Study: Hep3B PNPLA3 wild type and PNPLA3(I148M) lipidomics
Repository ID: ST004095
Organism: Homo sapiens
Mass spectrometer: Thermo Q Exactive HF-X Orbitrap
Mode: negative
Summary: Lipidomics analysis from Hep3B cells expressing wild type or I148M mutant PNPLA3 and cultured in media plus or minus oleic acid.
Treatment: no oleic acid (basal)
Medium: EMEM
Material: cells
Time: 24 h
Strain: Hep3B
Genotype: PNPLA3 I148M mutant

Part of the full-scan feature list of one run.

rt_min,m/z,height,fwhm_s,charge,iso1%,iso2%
16.16,649.5135,1.1e5,74,-,-,-
16.16,844.6490,9.9e4,5,1,42,-
16.16,1026.5639,4.3e4,4,-,-,-
16.16,1165.5793,3.6e4,4,-,-,-
16.17,660.5944,4.2e4,5,-,-,-
16.17,1097.5921,3.6e4,11,-,-,-
16.19,1206.8097,2.1e5,6,1,73,33
16.19,629.4429,5.2e4,75,-,-,-
16.20,752.6021,1.0e5,5,1,37,-
16.20,778.6384,8.0e4,26,1,34,-
16.20,928.6260,7.3e4,26,-,-,-
16.20,684.6146,6.7e4,6,1,60,-
16.20,666.5091,3.6e4,38,-,-,-
16.22,764.6029,2.8e5,6,1,48,11
16.22,696.6154,1.1e5,7,1,62,-
16.22,744.5954,5.5e4,19,-,-,-
16.24,1307.8571,7.3e4,4,1,55,-
16.24,710.6512,4.5e4,12,-,-,-
16.26,719.5861,8.8e4,37,-,-,-
16.26,359.0708,5.2e4,74,-,-,-
16.26,1123.6076,4.4e4,20,-,-,-
16.26,716.6166,3.5e4,27,-,-,-
16.27,894.6191,8.9e4,11,-,-,-
16.27,928.6775,7.0e4,16,-,-,-
16.27,640.5895,6.1e4,4,-,-,-
16.29,868.6887,1.4e5,6,1,68,-
16.29,830.6744,8.2e4,5,-,-,-
16.29,1055.6206,6.0e4,19,-,-,-
16.29,971.6567,5.0e4,11,1,58,-
16.30,704.6202,3.4e5,5,1,44,14
16.30,772.6070,2.5e5,4,1,43,-
16.30,642.5599,1.1e5,8,1,38,31
16.30,606.5829,6.1e4,10,-,-,-
16.30,792.6140,4.6e4,15,-,-,-
16.32,797.6553,3.3e5,12,1,48,20
16.32,987.6332,1.1e5,11,-,-,-
16.32,778.6197,1.0e5,4,1,48,-
16.32,669.5793,8.5e4,8,1,50,-
16.32,710.6280,8.2e4,6,1,53,-
16.32,1129.6237,7.0e4,12,-,-,-
16.32,1197.6118,5.8e4,7,-,-,-
16.32,214.4605,5.2e4,17,-,-,-
16.32,874.6641,4.5e4,12,-,-,-
16.32,440.4189,3.8e4,45,-,-,-
16.32,848.6511,3.7e4,17,-,-,-
16.33,993.6506,2.5e5,15,1,51,21
16.33,1061.6371,1.1e5,13,1,60,30
16.33,752.6022,8.2e4,8,1,39,-
16.33,1102.7219,5.1e4,6,1,56,-
16.35,1034.7365,2.9e5,8,1,71,32
16.35,214.4648,6.8e4,9,-,-,-
16.35,734.5929,6.7e4,6,-,-,-
16.35,895.6251,6.0e4,11,-,-,-
16.36,844.6068,3.3e5,27,1,46,14
16.36,941.6363,4.4e4,10,-,-,-
16.36,1130.6286,3.9e4,24,-,-,-
16.38,1051.8272,1.2e5,6,1,63,20
16.38,666.6038,6.2e4,7,1,61,-
16.38,988.7296,6.1e4,7,-,-,-
16.39,1221.8197,8.8e4,7,1,69,-
16.39,1175.8148,5.6e4,4,-,-,-
16.39,766.5389,3.8e4,6,-,-,-
16.41,983.8401,1.3e5,7,1,55,37
16.41,850.6332,8.0e4,6,-,-,-
16.41,297.2434,4.4e4,20,-,-,-
16.41,474.2857,3.5e4,12,-,-,-
16.42,1170.7649,1.0e5,7,1,66,88
16.42,1197.7849,5.9e4,5,-,-,-
16.42,1264.7505,4.7e4,4,1,83,-
16.42,1310.7505,4.5e4,4,1,74,-
16.42,1452.7413,4.3e4,4,-,-,-
16.42,541.4830,3.8e4,12,-,-,-
16.44,1134.7861,2.0e5,6,1,81,33
16.44,830.6067,1.9e5,7,1,51,-
16.44,1316.7675,1.8e5,6,1,76,38
16.44,812.6193,6.1e4,9,-,-,-
16.44,1384.7532,5.1e4,6,-,-,-
16.44,645.1512,3.5e4,17,-,-,-
16.45,783.6143,4.3e4,17,-,-,-
16.47,760.6079,2.8e5,5,1,59,-
16.48,692.6200,3.5e5,5,1,59,-
16.48,939.6797,4.0e4,19,-,-,-
16.50,871.6915,3.2e5,20,-,-,-
16.50,910.6596,3.0e5,9,1,61,32
16.50,685.5437,5.2e4,5,-,-,-
16.50,248.9449,5.0e4,21,-,-,-
16.50,753.5322,4.7e4,5,-,-,-
16.50,978.6470,4.2e4,5,-,-,-
16.50,248.8868,3.8e4,58,-,-,-
16.51,874.7005,3.1e5,5,1,52,17
16.51,668.5761,1.8e5,5,1,45,30
16.51,632.5984,1.2e5,5,1,43,-
16.51,695.5953,1.2e5,7,1,43,-
16.51,796.6678,9.6e4,7,-,-,-
16.51,288.9364,6.4e4,167,-,-,-
16.51,942.6879,6.1e4,4,1,26,-
16.52,898.6989,9.6e4,5,1,63,-
16.52,1291.8605,5.2e4,6,-,-,-
16.52,868.6438,3.7e4,6,-,-,-
16.57,730.5769,8.3e4,7,1,45,-
16.57,708.6152,5.4e4,5,-,-,-
16.58,776.6029,6.3e4,4,-,-,-
16.58,835.6820,4.5e4,12,-,-,-
16.58,1165.7665,4.4e4,14,1,76,-
16.60,824.6179,2.1e5,7,1,65,23
16.60,781.6079,1.3e5,9,-,-,-
16.61,756.5915,3.0e5,7,1,47,-
16.61,786.6014,1.3e5,10,-,-,-
16.61,1044.8565,4.0e4,33,-,-,-
16.63,624.5933,1.4e5,5,1,47,-
16.66,848.6166,2.7e5,5,1,62,-
16.66,666.6039,2.1e5,5,-,-,-
16.66,728.6409,2.0e5,5,1,31,-
16.66,796.6293,1.9e5,6,-,-,-
16.66,734.5935,1.4e5,5,-,-,-
16.66,894.6610,7.7e4,19,1,58,-
16.66,718.6141,6.7e4,5,-,-,-
16.66,1397.8889,5.9e4,7,1,65,-
16.66,326.1875,4.7e4,89,-,-,-
16.66,727.5999,4.6e4,20,1,58,-
16.66,760.2175,4.1e4,5,-,-,-
16.66,228.9632,3.7e4,28,-,-,-
16.66,212.9644,3.6e4,16,-,-,-
16.67,744.6131,3.2e5,5,-,-,-
16.67,206.9722,1.1e5,296,-,-,-
16.67,972.7350,1.0e5,6,-,-,-
16.67,214.4624,9.8e4,18,-,-,-
16.67,778.6559,8.9e4,4,1,51,-
16.67,692.2791,7.0e4,5,-,-,-
16.67,280.9830,6.8e4,24,-,-,-
16.67,1340.2417,6.2e4,4,-,-,-
16.67,787.6059,6.1e4,11,-,-,-
16.67,692.9460,5.6e4,6,-,-,-
16.67,687.3372,5.1e4,4,-,-,-
16.67,297.0591,5.1e4,40,-,-,-
16.67,697.9638,4.8e4,5,-,-,-
16.67,773.6485,3.7e4,7,-,-,-
16.67,798.6488,3.6e4,12,-,-,-
16.69,1086.7287,1.1e5,6,1,52,-
16.69,722.5908,9.1e4,6,-,-,-
16.69,654.6050,8.7e4,5,1,47,-
16.69,858.6274,5.3e4,18,-,-,-
16.69,334.9972,5.0e4,10,-,-,-
16.69,831.5947,4.0e4,15,-,-,-
16.69,738.5824,3.7e4,38,-,-,-
16.69,402.9846,3.7e4,11,-,-,-
16.70,271.2280,4.8e4,6,-,-,-
16.73,836.6173,3.0e5,7,1,52,18
16.73,1001.8420,6.7e4,5,1,71,-
16.73,1049.6371,4.8e4,21,1,66,-
16.73,204.9701,4.3e4,8,-,-,-
16.73,816.6087,3.9e4,18,-,-,-
16.75,913.6632,3.4e5,16,-,-,-
16.75,940.6710,2.4e5,5,1,54,16
16.75,826.6778,2.4e5,5,1,58,17
16.75,1059.8906,1.2e5,5,1,67,-
16.75,862.6564,1.1e5,5,1,38,40
16.75,723.5939,4.8e4,8,1,69,-
16.75,1125.8477,4.8e4,5,-,-,-
16.75,889.6738,4.5e4,5,-,-,-
16.75,732.5915,4.3e4,10,1,65,-
16.76,991.9023,9.0e4,6,1,91,-
16.76,975.6335,4.3e4,12,-,-,-
16.76,248.9450,4.0e4,18,-,-,-
16.78,1182.8092,7.8e4,7,1,83,-
16.80,758.6073,1.4e5,9,1,54,-
16.81,914.6668,1.7e5,17,-,-,-
16.81,896.6372,5.0e4,11,-,-,-
16.82,785.6525,1.2e5,18,1,57,26
16.82,950.6910,8.3e4,6,-,-,-
16.82,640.5805,5.5e4,5,-,-,-
16.84,678.6043,8.1e4,5,-,-,-
16.85,780.5823,2.8e5,5,1,45,-
16.85,981.6507,1.0e5,18,1,61,-
16.85,752.6414,6.9e4,5,-,-,-
16.85,468.8968,4.2e4,10,-,-,-
16.85,766.5393,3.8e4,18,-,-,-
16.85,702.5226,3.6e4,6,-,-,-
16.87,718.6360,3.3e5,6,1,49,18
16.87,786.6256,2.8e5,6,1,61,15
16.87,809.6386,1.0e5,7,1,63,-
16.87,741.6519,9.7e4,6,1,48,-
16.87,915.6703,5.1e4,17,-,-,-
16.87,708.6086,4.6e4,6,-,-,-
16.87,607.6032,3.6e4,16,-,-,-
16.87,536.8841,3.5e4,18,-,-,-
16.89,728.6426,5.0e4,11,-,-,-
16.89,716.6169,4.2e4,15,-,-,-
16.90,796.6298,5.3e4,9,-,-,-
16.90,698.6312,5.0e4,9,-,-,-
16.92,1057.7479,1.2e5,12,1,72,-
16.92,1083.7633,1.2e5,13,1,73,35
16.92,221.8785,6.2e4,34,-,-,-
16.92,385.9387,4.6e4,37,-,-,-
16.93,762.6003,2.1e5,15,-,-,-
16.93,824.6185,1.0e5,5,-,-,-
16.93,656.8854,3.6e4,20,-,-,-
16.95,748.6079,3.3e5,5,1,42,13
16.95,680.6201,2.5e5,5,1,53,15
16.95,1194.8092,1.3e5,6,1,65,28
16.95,706.6360,5.0e4,5,1,41,-
16.96,774.6239,5.7e4,4,1,49,-
16.96,697.6118,3.6e4,4,-,-,-
16.96,894.6194,3.6e4,11,-,-,-
16.98,737.6050,5.4e4,4,-,-,-
16.98,764.6072,4.9e4,12,-,-,-
16.98,896.6758,4.6e4,10,-,-,-
17.01,778.6392,6.0e4,19,-,-,-
17.02,496.4818,7.8e4,114,-,-,-
17.02,710.6495,5.6e4,24,-,-,-
17.02,942.6198,5.4e4,5,-,-,-
17.02,1097.8604,4.9e4,6,-,-,-
17.02,658.4776,4.7e4,5,-,-,-
17.04,848.6575,3.1e5,6,1,32,-
17.04,992.6625,3.0e5,5,1,63,16
17.04,970.6659,1.1e5,5,1,78,-
17.04,452.9227,9.5e4,51,-,-,-
17.04,227.0921,6.8e4,30,-,-,-
17.04,839.6191,5.1e4,26,1,68,-
17.04,315.2540,4.1e4,20,-,-,-
17.05,747.6151,1.8e5,75,-,-,-
17.05,339.1998,1.0e5,244,-,-,-
17.05,1060.6487,8.5e4,4,-,-,-
17.05,771.6397,6.7e4,7,-,-,-
17.05,920.6752,6.2e4,19,1,65,-
17.05,203.9406,5.8e4,6,-,-,-
17.07,766.6171,2.4e5,5,1,59,-
17.07,473.2822,8.3e4,7,-,-,-
17.07,741.5701,5.1e4,11,-,-,-
17.07,504.9366,3.6e4,16,-,-,-
17.07,462.3223,3.6e4,9,-,-,-
17.07,229.1442,3.6e4,46,-,-,-
17.08,698.6309,1.9e5,4,1,47,-
17.08,214.4634,1.3e5,6,-,-,-
17.08,778.6567,9.4e4,4,-,-,-
17.08,1411.9026,7.2e4,9,1,129,-
17.08,778.6106,7.1e4,6,1,69,-
17.08,760.9936,4.8e4,4,-,-,-
17.08,584.5331,4.2e4,14,-,-,-
17.10,983.7316,9.0e4,14,-,-,-
17.10,1330.2115,6.8e4,4,-,-,-
17.10,539.5045,6.5e4,95,-,-,-
17.10,858.6273,4.2e4,7,-,-,-
17.10,553.5210,3.5e4,11,-,-,-
17.10,718.6140,3.5e4,6,-,-,-
17.11,228.9054,2.5e5,52,-,-,-
17.11,953.6941,7.6e4,11,-,-,-
17.11,1010.7523,5.7e4,9,-,-,-
17.11,498.1532,5.4e4,62,-,-,-
17.11,387.1029,4.0e4,10,-,-,-
17.13,520.9098,1.5e5,35,-,-,-
17.13,736.5834,8.2e4,7,-,-,-
17.13,1224.8192,4.7e4,4,1,91,-
17.13,582.8806,4.4e4,41,-,-,-
17.14,764.6092,4.2e4,8,-,-,-
17.16,368.9614,8.8e4,49,-,-,-
17.16,1009.7480,7.4e4,17,-,-,-
17.16,984.7361,5.6e4,12,-,-,-
17.16,1044.8565,3.9e4,11,1,82,-
17.17,843.5928,1.0e5,35,-,-,-
17.19,723.6266,7.8e4,7,1,42,-
17.20,668.6204,2.5e5,5,1,61,14
17.20,696.6070,7.7e4,5,1,55,42
17.20,873.6415,4.8e4,22,-,-,-
17.22,736.6118,2.3e5,5,1,47,11
17.23,812.5851,4.5e4,51,-,-,-
17.23,248.8879,4.2e4,22,-,-,-
17.25,986.6076,7.2e4,6,1,62,-
17.26,918.6186,2.0e5,6,1,52,14
17.26,821.6480,4.9e4,21,-,-,-
17.28,914.6860,1.8e5,17,-,-,-
17.28,889.6743,1.4e5,26,-,-,-
17.28,743.6330,3.8e4,14,-,-,-
17.28,738.5819,3.5e4,14,-,-,-
17.30,876.6451,3.0e5,6,1,48,16
17.30,1029.8682,1.6e5,11,1,38,-
17.30,990.6522,6.9e4,14,-,-,-
17.30,1058.6405,5.8e4,14,-,-,-
17.30,214.4656,5.3e4,6,-,-,-
17.31,1001.8416,1.2e5,6,1,77,58
17.31,872.6389,8.7e4,21,-,-,-
17.31,685.5057,7.5e4,24,-,-,-
17.31,481.3323,7.4e4,20,-,-,-
17.31,943.6529,6.9e4,14,-,-,-
17.31,713.5373,5.7e4,68,1,60,-
17.31,1011.6403,5.6e4,16,-,-,-
17.31,860.7913,4.7e4,7,-,-,-
17.31,359.0709,4.1e4,22,-,-,-
17.31,936.5937,3.5e4,4,-,-,-
17.32,1059.8900,1.9e5,6,1,75,27
17.32,991.9020,1.8e5,6,1,73,-
17.32,820.6452,1.2e5,17,-,-,-
17.32,915.6892,1.0e5,19,1,46,-
17.32,778.6379,8.2e4,14,-,-,-
17.32,890.6694,8.1e4,25,1,55,-
17.32,1199.6279,7.7e4,16,1,60,-
17.32,1125.6227,7.2e4,13,1,58,-
17.32,1125.8483,6.6e4,7,1,85,-
17.32,911.7062,5.8e4,13,-,-,-
17.32,859.2201,4.5e4,10,-,-,-
17.32,373.0499,4.1e4,21,-,-,-
17.32,531.4086,3.6e4,14,-,-,-
17.34,780.6339,2.4e5,4,1,48,-
17.34,973.6712,7.4e4,11,1,74,-
17.34,868.6051,7.2e4,12,1,53,-
17.34,1674.3823,7.1e4,10,-,-,-
17.34,567.5362,5.1e4,65,1,40,-
17.34,1041.6583,4.6e4,11,-,-,-
17.34,860.1624,4.3e4,13,-,-,-
17.34,214.9227,4.1e4,16,-,-,-
17.34,1261.5956,3.7e4,18,-,-,-
17.34,302.8319,3.7e4,13,-,-,-
17.35,888.6705,2.5e5,25,-,-,-
17.35,1208.8254,2.3e5,6,1,68,31
17.35,800.6741,2.1e5,17,1,33,-
17.35,712.6460,2.0e5,4,1,46,-
17.35,849.6623,1.2e5,13,-,-,-
17.35,1131.6402,1.2e5,16,1,47,31
17.35,876.6835,6.0e4,11,-,-,-
17.35,917.6503,4.8e4,18,-,-,-
17.35,1267.6150,4.6e4,21,-,-,-
17.35,1012.6478,4.3e4,13,-,-,-
17.35,964.7017,4.0e4,26,-,-,-
17.35,985.6363,3.8e4,18,-,-,-
17.37,1063.6539,1.9e5,17,1,64,26
17.37,896.6757,1.6e5,18,1,54,-
17.37,989.6494,1.2e5,14,-,-,-
17.37,732.6121,1.2e5,5,1,37,-
17.37,859.7883,8.4e4,17,-,-,-
17.37,859.7693,6.7e4,13,-,-,-
17.37,944.6617,5.8e4,15,-,-,-
17.37,1193.6094,5.3e4,15,-,-,-
17.37,629.4430,4.7e4,56,-,-,-
17.37,867.0857,3.7e4,17,-,-,-
17.38,664.6250,1.9e5,6,1,52,16
17.38,1057.6368,7.1e4,18,-,-,-
17.38,795.5911,5.9e4,20,-,-,-
17.38,1675.3857,4.7e4,15,-,-,-
17.38,945.7281,4.6e4,14,1,94,-
17.38,1007.8960,4.1e4,20,1,78,-
17.40,930.6883,4.4e4,16,-,-,-
17.40,894.6189,4.1e4,9,-,-,-
17.41,670.5914,3.6e5,7,1,51,37
17.41,826.6333,3.2e5,7,1,55,16
17.41,510.4972,9.5e4,111,1,26,-
17.41,556.5011,4.6e4,36,-,-,-
17.41,639.5928,3.8e4,25,-,-,-
17.43,697.6102,3.1e5,7,1,47,17
17.43,634.6142,2.2e5,7,1,45,16
17.43,710.6274,1.3e5,5,1,53,-
17.43,668.6205,1.2e5,5,1,52,-
17.43,778.6149,9.1e4,5,1,71,-
17.43,794.5964,6.5e4,7,-,-,-
17.43,766.6568,4.3e4,5,-,-,-
17.43,877.6880,4.2e4,11,-,-,-
17.43,736.6122,4.0e4,5,-,-,-
17.43,771.5771,3.5e4,6,-,-,-
17.46,1327.1111,3.5e4,8,-,-,-
17.47,1378.1082,1.7e5,5,1,99,51
17.49,764.6035,8.7e4,6,-,-,-
17.49,662.6094,6.6e4,4,1,69,-
17.49,1290.1527,5.1e4,7,1,95,54
17.53,870.7042,2.2e5,7,1,63,17
17.53,720.5898,5.6e4,41,-,-,-
17.53,248.9482,3.6e4,19,-,-,-
17.55,938.6880,8.3e4,18,1,60,-
17.55,862.6541,7.4e4,23,1,62,-
17.56,678.6407,2.7e5,5,1,37,13
17.61,774.6228,3.5e5,5,1,59,15
17.61,696.6079,6.3e4,6,-,-,-
17.61,723.6264,5.0e4,5,-,-,-
17.62,852.6492,2.3e5,6,1,49,-
17.64,784.6233,1.1e5,7,1,44,-
17.64,242.9944,5.0e4,26,-,-,-
17.64,248.8865,3.7e4,18,-,-,-
17.65,814.6350,7.7e4,10,1,57,27
17.67,737.6415,1.1e5,6,1,53,-
17.67,710.6218,1.1e5,6,-,-,-
17.67,900.7156,6.5e4,6,1,65,-
17.67,712.6238,6.4e4,7,-,-,-
17.67,834.6295,5.1e4,7,1,69,-
17.67,674.6462,3.6e4,5,-,-,-
17.68,866.6646,1.2e5,28,1,59,-
17.68,1085.7795,8.1e4,8,1,62,35
17.68,248.9450,4.5e4,19,-,-,-
17.70,652.6254,3.0e5,5,1,46,10
17.70,720.6134,2.1e5,5,1,40,11
17.70,711.6262,8.7e4,7,-,-,-
17.70,684.6068,7.9e4,7,-,-,-
17.72,808.6132,3.5e4,3,-,-,-
17.73,985.7484,1.6e5,11,1,57,-
17.73,682.6362,1.6e5,6,1,42,-
17.73,864.6509,6.1e4,7,1,58,-
17.75,750.6239,1.6e5,6,1,47,-
17.75,839.6187,3.8e4,26,1,71,-
17.78,1011.7640,3.0e5,10,1,65,24
17.80,1037.7791,2.0e5,8,1,64,22
17.80,786.6382,6.8e4,7,-,-,-
17.80,738.5833,3.8e4,13,-,-,-
17.80,861.5935,3.8e4,12,-,-,-
